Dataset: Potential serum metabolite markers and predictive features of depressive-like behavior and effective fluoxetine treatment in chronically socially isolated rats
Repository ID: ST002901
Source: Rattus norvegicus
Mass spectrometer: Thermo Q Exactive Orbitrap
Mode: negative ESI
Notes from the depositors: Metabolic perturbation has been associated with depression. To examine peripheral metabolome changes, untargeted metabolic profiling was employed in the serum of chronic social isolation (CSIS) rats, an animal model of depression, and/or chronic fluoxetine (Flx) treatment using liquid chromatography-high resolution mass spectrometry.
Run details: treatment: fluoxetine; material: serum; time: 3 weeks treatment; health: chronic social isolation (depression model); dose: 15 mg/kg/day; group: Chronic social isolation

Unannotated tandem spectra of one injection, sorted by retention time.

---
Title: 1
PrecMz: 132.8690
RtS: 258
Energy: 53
mz: [132.8695,106.1153,106.0378,67.8879]
intensity: [100,61,54,50]

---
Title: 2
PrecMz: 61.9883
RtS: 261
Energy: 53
mz: [61.9883]
intensity: [100]

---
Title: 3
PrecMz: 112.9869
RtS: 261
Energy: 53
mz: [68.9958,93.8343,104.9787,77.1287,58.4982]
intensity: [100,23,21,20,19]

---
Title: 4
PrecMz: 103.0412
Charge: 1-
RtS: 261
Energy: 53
mz: [75.0091,72.9933,59.0136,58.0681,88.9234]
intensity: [100,85,62,39,38]

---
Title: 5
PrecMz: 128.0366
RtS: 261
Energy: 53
mz: [128.0365,109.5707,56.8878,56.5695,112.0376,50.6923,55.5873,59.6418,61.0678]
intensity: [100,22,21,21,19,19,18,18,17]

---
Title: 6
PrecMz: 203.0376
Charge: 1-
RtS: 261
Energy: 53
mz: [115.0220,203.0378,97.0232,152.0680,143.1804]
intensity: [100,40,21,21,19]

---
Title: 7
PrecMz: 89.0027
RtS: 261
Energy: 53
mz: [71.0139,87.0093]
intensity: [100,53]

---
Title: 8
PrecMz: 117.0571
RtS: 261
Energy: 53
mz: [73.0296,99.9268,91.9756,111.8513,106.9098,54.9288]
intensity: [100,42,17,14,14,11]

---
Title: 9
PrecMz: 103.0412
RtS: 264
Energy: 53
mz: [57.0343,103.0413,59.0137,73.0294]
intensity: [100,99,72,27]

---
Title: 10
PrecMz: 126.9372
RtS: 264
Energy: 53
mz: [95.8604,111.5199,52.3427,118.7299,110.7689]
intensity: [100,99,87,86,83]

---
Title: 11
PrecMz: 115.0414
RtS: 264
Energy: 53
mz: [95.6861,115.0422,81.5189,61.6584,60.3888]
intensity: [100,99,95,93,85]

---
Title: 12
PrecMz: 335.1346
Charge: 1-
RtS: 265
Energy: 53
mz: [127.5988,274.0555,223.5556,98.5654,72.8872,99.7785,78.6993,63.5749,51.9815,84.2438,57.8096,51.3158]
intensity: [100,95,92,85,80,79,77,77,75,74,73,63]

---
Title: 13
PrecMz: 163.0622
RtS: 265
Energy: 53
mz: [57.7387,59.0398,71.8948,63.1496]
intensity: [100,96,87,77]

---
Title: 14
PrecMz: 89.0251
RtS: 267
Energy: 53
mz: [89.0251,71.0139,87.0096]
intensity: [100,2,2]

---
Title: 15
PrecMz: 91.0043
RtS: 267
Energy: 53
mz: [77.1379,83.7216,70.6329,69.4886,58.0209]
intensity: [100,91,89,87,85]

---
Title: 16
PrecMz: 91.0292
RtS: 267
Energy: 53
mz: [91.0293,67.4332,75.4133,58.1956,74.6686,57.7080]
intensity: [100,25,23,22,20,19]

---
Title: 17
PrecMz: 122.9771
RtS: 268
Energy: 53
mz: [79.9578,122.9773,91.9755,94.9817,83.8879,99.0995]
intensity: [100,28,17,15,6,6]

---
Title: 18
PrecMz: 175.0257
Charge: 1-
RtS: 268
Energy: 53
mz: [146.0476,83.8538,117.3315,108.1285,115.3299,101.7917,59.5277]
intensity: [100,95,82,74,73,68,67]

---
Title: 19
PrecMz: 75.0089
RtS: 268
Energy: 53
mz: [75.0090,61.2175,66.8844,50.6252,62.8007,55.9672,53.8908]
intensity: [100,38,37,36,35,33,31]

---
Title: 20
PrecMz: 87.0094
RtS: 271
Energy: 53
mz: [87.0093,71.6043]
intensity: [100,15]

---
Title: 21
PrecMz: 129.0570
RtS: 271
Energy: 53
mz: [91.9748,73.0469,51.0772,61.9763,72.0629]
intensity: [100,38,34,33,30]

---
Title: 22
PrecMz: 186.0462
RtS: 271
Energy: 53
mz: [114.0259,186.0468,132.7898,153.7034,69.7948,58.0821,60.1072,50.2937]
intensity: [100,59,28,26,24,22,21,21]

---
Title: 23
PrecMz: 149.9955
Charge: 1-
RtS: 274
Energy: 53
mz: [149.9957,106.0058,91.9748,82.0914,57.0416]
intensity: [100,58,41,31,26]

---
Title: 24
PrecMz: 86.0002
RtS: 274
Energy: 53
mz: [86.0000,65.6459,69.0632,54.1990,50.7325,62.7583,62.0069]
intensity: [100,39,36,35,34,33,30]

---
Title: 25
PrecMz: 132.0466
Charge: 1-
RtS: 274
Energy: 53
mz: [132.0471,91.9741,92.0512,105.2809,52.1486,51.6490]
intensity: [100,90,52,44,42,33]

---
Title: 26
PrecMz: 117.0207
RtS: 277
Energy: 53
mz: [73.0297,99.9269,71.0506,89.9756,62.9750]
intensity: [100,56,46,37,32]

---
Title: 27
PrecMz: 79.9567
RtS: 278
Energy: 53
mz: [79.9578]
intensity: [100]

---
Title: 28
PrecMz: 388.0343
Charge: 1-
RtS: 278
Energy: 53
mz: [79.9576,212.0028,227.1343,193.8822,244.8228,268.1000]
intensity: [100,66,49,47,46,43]

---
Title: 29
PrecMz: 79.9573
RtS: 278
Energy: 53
mz: [79.9577,59.5659,62.9275,52.6756,67.1494]
intensity: [100,4,4,4,4]

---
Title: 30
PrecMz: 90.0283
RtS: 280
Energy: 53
mz: [90.0285,56.7803,51.2468,56.2458]
intensity: [100,4,4,4]

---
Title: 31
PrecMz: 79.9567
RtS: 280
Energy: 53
mz: [79.9576,78.1648,61.3604,52.2704,52.9094]
intensity: [100,4,4,4,4]

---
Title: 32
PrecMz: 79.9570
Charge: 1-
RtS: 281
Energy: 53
mz: [79.9577,68.1602,75.3330,54.2868,52.2316,53.2829,51.0854,53.9798]
intensity: [100,5,4,4,4,4,4,4]

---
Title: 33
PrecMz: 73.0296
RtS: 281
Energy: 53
mz: [73.0296,66.5938,52.1801,56.6636]
intensity: [100,36,36,35]

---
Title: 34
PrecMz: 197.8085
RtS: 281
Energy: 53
mz: [162.8406,160.8423,85.7199,105.6823,59.2585,55.7346,83.3712]
intensity: [100,75,50,47,46,45,44]

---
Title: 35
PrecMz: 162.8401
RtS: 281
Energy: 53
mz: [162.8406,103.9105,85.1551,113.4775]
intensity: [100,51,50,47]

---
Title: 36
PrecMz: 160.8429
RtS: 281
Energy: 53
mz: [160.8432,89.0156,141.8197,95.8900,78.0668,50.0257]
intensity: [100,46,44,42,38,36]

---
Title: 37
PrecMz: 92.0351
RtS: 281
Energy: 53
mz: [92.0355,57.7028,53.9937]
intensity: [100,32,29]

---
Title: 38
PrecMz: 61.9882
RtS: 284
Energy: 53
mz: [61.9883]
intensity: [100]

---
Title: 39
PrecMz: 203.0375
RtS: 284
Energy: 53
mz: [115.0222,203.0374,198.2576,149.1170,52.8849]
intensity: [100,84,20,16,13]

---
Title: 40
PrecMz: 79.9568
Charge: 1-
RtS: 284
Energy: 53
mz: [79.9578,60.9183,63.9586,65.5858,51.2118,73.4240,77.1724,58.8187]
intensity: [100,6,5,5,5,5,4,4]
